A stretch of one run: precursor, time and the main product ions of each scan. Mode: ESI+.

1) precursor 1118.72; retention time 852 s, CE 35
344.45:85 | 535.34:10 | 558.36:63 | 607.22:15 | 625.50:49 |
643.32:36 | 668.30:21 | 772.51:13 | 885.17:13 | 986.29:100 |
1017.50:16 | 1056.67:15 | 1082.73:11 | 1100.34:11

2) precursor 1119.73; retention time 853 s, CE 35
323.34:30 | 501.65:100 | 558.37:51 | 565.23:46 | 608.52:75 |
739.01:82 | 772.33:100 | 948.56:52 | 986.37:65 | 987.58:54 |
1011.62:91 | 1018.48:47 | 1075.57:25 | 1101.32:77

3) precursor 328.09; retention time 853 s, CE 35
118.08:35 | 148.13:17 | 166.02:100 | 310.17:6

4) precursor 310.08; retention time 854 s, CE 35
148.05:100 | 246.01:4 | 282.13:8

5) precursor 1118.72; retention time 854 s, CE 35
460.26:9 | 501.32:29 | 542.13:11 | 558.50:29 | 580.87:11 |
643.40:23 | 825.43:12 | 888.80:19 | 962.41:23 | 968.12:19 |
986.60:100 | 1017.60:35 | 1064.10:18 | 1086.06:18

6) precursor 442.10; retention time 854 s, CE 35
166.30:35 | 250.32:52 | 296.19:27 | 310.09:42 | 312.98:50 |
356.07:36 | 357.33:82 | 360.80:53 | 362.01:26 | 391.12:29 |
395.78:53 | 397.57:100 | 406.12:32 | 408.78:97

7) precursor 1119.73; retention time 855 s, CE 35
558.39:14 | 602.08:9 | 625.32:8 | 644.39:43 | 710.01:17 |
842.37:8 | 870.21:18 | 874.90:16 | 916.13:21 | 982.26:29 |
987.32:100 | 987.96:27 | 1018.42:69 | 1075.42:18

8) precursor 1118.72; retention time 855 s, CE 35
558.37:85 | 625.07:7 | 643.44:19 | 667.11:32 | 694.98:20 |
771.90:28 | 775.37:63 | 850.42:81 | 986.35:97 | 1010.35:80 |
1017.19:100 | 1019.48:12 | 1074.48:25 | 1100.27:17

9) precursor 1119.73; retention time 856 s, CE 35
344.26:38 | 610.20:19 | 625.05:40 | 643.15:36 | 644.31:25 |
651.24:40 | 660.62:23 | 773.74:52 | 776.61:37 | 968.25:20 |
987.59:100 | 1018.82:40 | 1075.53:74 | 1101.38:86

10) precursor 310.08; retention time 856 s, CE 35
148.03:100 | 204.08:3 | 244.10:5 | 246.10:9 | 267.94:7 |
282.05:17

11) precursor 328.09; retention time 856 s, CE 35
118.17:33 | 148.09:14 | 166.08:100 | 284.04:9 | 309.99:11

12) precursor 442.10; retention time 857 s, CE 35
136.15:29 | 280.34:24 | 292.37:38 | 311.91:50 | 313.20:18 |
327.11:21 | 349.18:26 | 396.04:17 | 399.41:39 | 401.01:16 |
410.67:56 | 423.86:56 | 432.47:100 | 433.23:68

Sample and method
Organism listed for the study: Brassica oleracea var. capitata
Mass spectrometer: LTQ-FT (Thermo Fisher Scientific)
Sample: tissue: leaf; cultivar: YR Seisyun; treatment: 6t compost
Data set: Effect of compost for cabbage metabolites
